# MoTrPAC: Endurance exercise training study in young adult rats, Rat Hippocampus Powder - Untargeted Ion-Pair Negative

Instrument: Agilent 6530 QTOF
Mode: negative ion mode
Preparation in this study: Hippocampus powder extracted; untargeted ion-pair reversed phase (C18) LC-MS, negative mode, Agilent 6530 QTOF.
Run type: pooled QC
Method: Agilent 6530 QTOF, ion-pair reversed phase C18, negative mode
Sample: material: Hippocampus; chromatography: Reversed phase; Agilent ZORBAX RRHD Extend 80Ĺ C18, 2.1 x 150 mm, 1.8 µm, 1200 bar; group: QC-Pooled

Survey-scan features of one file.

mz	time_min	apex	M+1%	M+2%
481.998	5.38	1.3e3	-	-
293.050	5.38	1.2e3	-	-
326.986	5.38	9.8e2	-	-
463.025	5.40	2.0e3	-	-
515.058	5.43	1.8e3	-	-
741.078	5.43	1.0e3	-	-
431.057	5.45	2.2e3	29	-
461.987	5.45	2.1e3	-	-
719.100	5.45	2.1e3	-	-
811.082	5.45	1.3e3	-	-
739.043	5.45	9.8e2	-	-
874.041	5.46	3.7e3	69	17
993.146	5.46	2.6e3	41	-
865.092	5.46	2.5e3	33	-
859.076	5.46	2.3e3	25	-
1133.121	5.46	2.2e3	29	-
668.992	5.46	1.6e3	23	-
758.016	5.46	1.3e3	-	-
1148.085	5.46	1.3e3	90	-
896.023	5.46	1.3e3	45	-
1139.137	5.48	2.2e3	38	-
645.050	5.48	1.8e3	-	-
1170.066	5.48	1.7e3	66	-
182.014	5.48	1.5e3	-	-
1155.102	5.48	1.3e3	-	-
1151.094	5.48	1.1e3	-	-
877.048	5.48	1.1e3	-	-
478.041	5.48	1.0e3	-	-
752.081	5.48	8.7e2	-	-
102.976	5.50	2.7e3	-	-
281.082	5.51	1.5e3	-	-
158.939	5.53	3.0e3	-	-
439.043	5.60	2.7e3	41	-
382.029	5.60	1.4e3	-	-
521.044	5.60	9.8e2	-	-
366.014	5.61	2.0e3	-	-
591.103	5.61	8.7e2	-	-
598.098	5.63	2.8e3	40	-
210.045	5.63	2.0e3	-	-
477.141	5.63	8.9e2	-	-
782.098	5.63	8.6e2	75	-
112.989	5.65	2.1e3	-	-
142.999	5.65	2.0e3	-	-
117.020	5.65	1.9e3	-	-
1109.306	5.65	1.7e3	-	-
690.021	5.65	1.4e3	39	-
89.025	5.65	9.1e2	-	-
493.018	5.66	3.8e3	35	19
380.030	5.66	2.9e3	30	-
262.093	5.66	2.1e3	-	-
175.025	5.66	1.9e3	-	-
99.009	5.66	1.8e3	-	-
689.017	5.66	1.8e3	-	-
59.015	5.66	1.6e3	-	-
145.015	5.66	1.2e3	-	-
525.040	5.66	1.2e3	-	-
584.101	5.66	1.0e3	-	-
522.086	5.66	9.8e2	-	-
843.034	5.66	9.7e2	-	-
165.040	5.66	9.0e2	-	-
961.993	5.68	3.5e3	25	-
1094.010	5.68	3.5e3	-	-
805.987	5.68	3.0e3	-	-
189.004	5.68	2.9e3	-	-
1051.941	5.68	2.5e3	15	-
1079.940	5.68	1.8e3	-	-
509.157	5.68	1.4e3	-	-
141.017	5.68	1.4e3	-	-
1062.015	5.68	1.3e3	-	-
895.975	5.68	8.5e2	-	-
435.959	5.70	1.2e3	-	-
596.944	5.70	1.0e3	-	-
146.046	5.70	8.6e2	-	-
241.011	5.71	2.1e3	-	-
738.203	5.71	1.6e3	39	-
508.108	5.71	1.6e3	-	-
462.033	5.71	9.6e2	-	-
645.121	5.73	1.4e3	-	-
196.028	5.73	1.2e3	-	-
529.039	5.75	1.5e3	-	-
471.105	5.75	9.2e2	-	-
1130.032	5.76	1.6e3	-	-
681.143	5.76	1.5e3	-	-
412.031	5.76	8.6e2	-	-
1135.333	5.78	2.2e3	54	-
610.234	5.78	1.9e3	-	-
574.213	5.78	1.7e3	-	-
423.040	5.78	1.5e3	-	-
441.051	5.78	1.5e3	-	-
102.976	5.80	3.6e3	-	-
419.068	5.80	3.0e3	30	-
592.225	5.80	2.7e3	-	-
383.047	5.80	2.6e3	-	-
553.038	5.80	2.6e3	-	-
663.132	5.80	2.4e3	30	-
57.035	5.80	2.4e3	-	-
522.108	5.80	2.3e3	-	-
85.030	5.80	1.0e3	-	-
1041.041	5.80	8.9e2	-	-
472.129	5.81	2.3e3	-	-
